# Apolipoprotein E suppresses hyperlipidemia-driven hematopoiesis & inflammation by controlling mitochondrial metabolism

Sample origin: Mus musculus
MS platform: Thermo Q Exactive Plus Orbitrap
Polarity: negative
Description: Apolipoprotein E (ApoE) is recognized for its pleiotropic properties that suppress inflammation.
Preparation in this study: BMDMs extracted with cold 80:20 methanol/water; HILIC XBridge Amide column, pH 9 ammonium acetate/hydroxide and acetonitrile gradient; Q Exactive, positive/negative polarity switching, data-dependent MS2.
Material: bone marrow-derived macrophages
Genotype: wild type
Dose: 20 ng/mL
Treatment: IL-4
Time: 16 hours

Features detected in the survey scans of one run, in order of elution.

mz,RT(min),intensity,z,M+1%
329.2494,3.13,1.4e6,-,-
182.0099,3.13,1.4e6,-,-
269.2491,3.13,1.3e6,1,20
311.2962,3.13,1.3e6,-,-
162.9827,3.13,1.2e6,-,-
291.1454,3.13,1.1e6,-,-
255.1607,3.13,1.1e6,-,-
293.1070,3.13,6.7e5,-,-
283.0804,3.13,6.3e5,-,-
331.2651,3.13,6.3e5,-,-
303.0491,3.13,6.1e5,-,-
257.1035,3.13,6.1e5,-,-
243.1606,3.13,6.0e5,-,-
214.0514,3.13,5.5e5,-,-
269.1763,3.13,4.9e5,-,-
309.2803,3.13,4.5e5,-,-
297.2804,3.13,4.5e5,-,-
251.0964,3.13,4.3e5,-,-
248.0205,3.13,3.5e5,-,-
200.0125,3.13,3.2e5,-,-
273.1711,3.13,3.0e5,-,-
281.1439,3.13,2.8e5,-,-
149.9948,3.13,2.7e5,-,-
253.0760,3.13,2.7e5,-,-
223.0650,3.13,2.4e5,-,-
311.1178,3.13,2.4e5,-,-
297.2443,3.13,2.0e5,-,-
195.0337,3.13,2.0e5,-,-
191.1081,3.13,1.9e5,-,-
349.1454,3.13,1.7e5,-,-
301.1299,3.13,1.7e5,-,-
295.1575,3.13,1.6e5,-,-
248.9737,3.13,1.6e5,-,-
223.1343,3.13,1.5e5,-,-
201.1137,3.13,1.3e5,-,-
312.0403,3.13,1.2e5,-,-
186.0412,3.13,1.2e5,-,-
297.1021,3.13,1.1e5,-,-
381.2420,3.16,1.2e6,-,-
181.0544,3.16,8.9e5,-,-
305.2490,3.16,5.5e5,-,-
376.1886,3.16,4.4e5,-,-
241.1335,3.16,3.4e5,-,-
295.2646,3.16,2.2e5,-,-
154.0638,3.25,7.2e5,-,-
101.0609,3.25,7.1e5,-,-
97.0659,3.25,2.2e5,-,-
182.0587,3.25,2.2e5,-,-
353.2107,3.28,1.2e6,-,-
165.0412,3.28,9.9e5,-,-
346.1781,3.28,8.4e5,-,-
369.9809,3.28,5.0e5,-,-
193.0873,3.28,4.8e5,-,-
277.2177,3.28,4.1e5,-,-
321.1319,3.28,3.6e5,-,-
299.2023,3.28,3.5e5,-,-
267.2335,3.28,3.2e5,-,-
167.1445,3.28,3.0e5,-,-
63.8097,3.28,2.7e5,-,-
153.0924,3.28,8.1e4,-,-
337.2368,3.31,1.2e6,-,-
461.1827,3.31,9.3e5,1,34
167.0387,3.31,7.5e5,-,-
182.0212,3.31,7.2e5,-,-
253.1451,3.31,6.2e5,-,-
299.2235,3.31,4.7e5,-,-
239.2020,3.31,4.7e5,-,-
313.2390,3.31,4.1e5,-,-
345.2291,3.31,3.8e5,-,-
168.0306,3.31,3.3e5,-,-
497.2762,3.31,3.2e5,-,-
287.2232,3.31,3.1e5,-,-
315.1456,3.31,3.0e5,-,-
237.0808,3.31,2.9e5,-,-
251.2017,3.31,2.8e5,-,-
235.0650,3.31,2.7e5,-,-
149.9948,3.31,2.6e5,-,-
323.1900,3.31,2.5e5,-,-
327.1460,3.31,2.3e5,-,-
309.2068,3.31,2.2e5,-,-
125.0974,3.31,2.2e5,-,-
205.1600,3.31,1.9e5,-,-
327.2547,3.31,1.8e5,-,-
134.9438,3.31,1.7e5,-,-
401.2197,3.31,1.6e5,-,-
228.0519,3.31,1.5e5,-,-
213.9642,3.31,1.3e5,-,-
339.1451,3.31,1.3e5,-,-
339.2549,3.31,1.3e5,-,-
108.9021,3.31,1.2e5,-,-
403.2713,3.31,1.2e5,-,-
401.2556,3.31,1.1e5,-,-
141.0923,3.31,7.9e4,-,-
144.0457,3.34,1.1e6,-,-
169.0874,3.34,9.6e5,-,-
225.1864,3.34,8.2e5,-,-
162.9032,3.34,7.0e5,-,-
135.0454,3.34,6.5e5,-,-
164.9002,3.34,4.9e5,-,-
329.1612,3.34,3.5e5,-,-
331.2133,3.34,3.2e5,-,-
417.2507,3.34,2.6e5,-,-
357.1497,3.34,2.6e5,-,-
403.2348,3.34,2.2e5,-,-
299.0269,3.34,2.0e5,-,-
311.1630,3.34,1.9e5,-,-
389.2555,3.34,1.9e5,-,-
416.0229,3.34,1.8e5,-,-
135.0203,3.34,1.7e5,-,-
237.1862,3.34,1.6e5,-,-
217.0118,3.34,1.6e5,-,-
353.1016,3.34,1.5e5,-,-
461.2769,3.34,1.4e5,-,-
248.9736,3.34,1.1e5,-,-
157.9012,3.34,1.0e5,-,-
116.0256,3.34,9.7e4,-,-
283.2284,3.36,9.5e5,1,18
235.1377,3.36,6.7e5,-,-
158.9893,3.36,6.4e5,-,-
359.2085,3.36,4.7e5,-,-
291.1604,3.36,3.7e5,-,-
273.2074,3.36,2.8e5,-,-
295.1900,3.36,2.3e5,-,-
145.0511,3.36,2.2e5,-,-
136.0168,3.36,1.6e5,-,-
356.2638,3.36,1.6e5,-,-
355.2499,3.36,1.4e5,-,-
460.1502,3.36,1.4e5,-,-
194.9063,3.36,1.2e5,-,-
232.9249,3.36,1.1e5,-,-
277.2026,3.36,9.2e4,-,-
286.2110,3.36,8.2e4,-,-
378.1680,3.39,1.2e6,1,17
223.0650,3.39,8.1e5,-,-
279.1606,3.39,3.6e5,-,-
156.0670,3.39,3.1e5,-,-
327.2910,3.39,2.9e5,-,-
361.1878,3.39,1.7e5,-,-
111.0201,3.39,1.4e5,-,-
313.2753,3.39,1.3e5,-,-
305.2339,3.39,1.3e5,-,-
357.2658,3.39,1.1e5,-,-
330.1928,3.39,9.6e4,-,-
155.0717,3.42,1.1e6,1,9
180.8792,3.42,1.0e6,-,-
259.1917,3.42,7.5e5,-,-
281.1742,3.42,5.2e5,-,-
297.1477,3.42,4.5e5,-,-
99.0452,3.42,4.1e5,-,-
157.9945,3.42,4.0e5,-,-
325.2755,3.42,2.5e5,-,-
223.1707,3.42,2.3e5,-,-
146.0250,3.42,2.2e5,-,-
242.0132,3.42,2.1e5,-,-
365.2007,3.42,2.0e5,-,-
417.1567,3.42,2.0e5,-,-
68.9959,3.42,1.9e5,-,-
139.0767,3.42,1.7e5,-,-
267.1390,3.42,1.6e5,-,-
319.2287,3.42,1.4e5,-,-
323.2229,3.42,1.4e5,-,-
379.1987,3.42,1.2e5,-,-
95.0503,3.42,1.2e5,-,-
309.1017,3.42,1.0e5,-,-
347.2445,3.42,9.7e4,-,-
141.0116,3.42,9.7e4,-,-
331.1405,3.42,9.2e4,-,-
116.9287,3.45,1.3e6,-,-
371.0604,3.45,1.0e6,-,-
211.1707,3.45,7.8e5,1,15
328.2321,3.45,5.1e5,-,-
267.8135,3.45,5.0e5,-,-
305.1612,3.45,4.8e5,-,-
235.8414,3.45,4.5e5,-,-
208.9349,3.45,4.3e5,-,-
269.8115,3.45,4.3e5,-,-
237.8397,3.45,3.7e5,-,-
181.0180,3.45,3.2e5,-,-
295.2283,3.45,2.9e5,-,-
367.1898,3.45,2.1e5,-,-
221.1222,3.45,2.0e5,-,-
137.0610,3.45,1.7e5,-,-
293.2128,3.45,1.3e5,-,-
127.0403,3.45,1.3e5,-,-
197.0935,3.45,1.2e5,-,-
272.1950,3.45,8.2e4,-,-
155.8745,3.48,1.1e6,-,-
249.1497,3.48,1.0e6,-,-
271.1191,3.48,8.2e5,1,15
249.0325,3.48,7.6e5,-,-
223.7986,3.48,7.4e5,-,-
246.8051,3.48,7.3e5,-,-
251.0599,3.48,7.0e5,-,-
244.8071,3.48,6.0e5,-,-
360.7154,3.48,4.5e5,-,-
362.7151,3.48,4.3e5,-,-
167.0023,3.48,3.4e5,-,-
248.8029,3.48,3.2e5,-,-
277.0076,3.48,3.0e5,-,-
147.9468,3.48,2.5e5,-,-
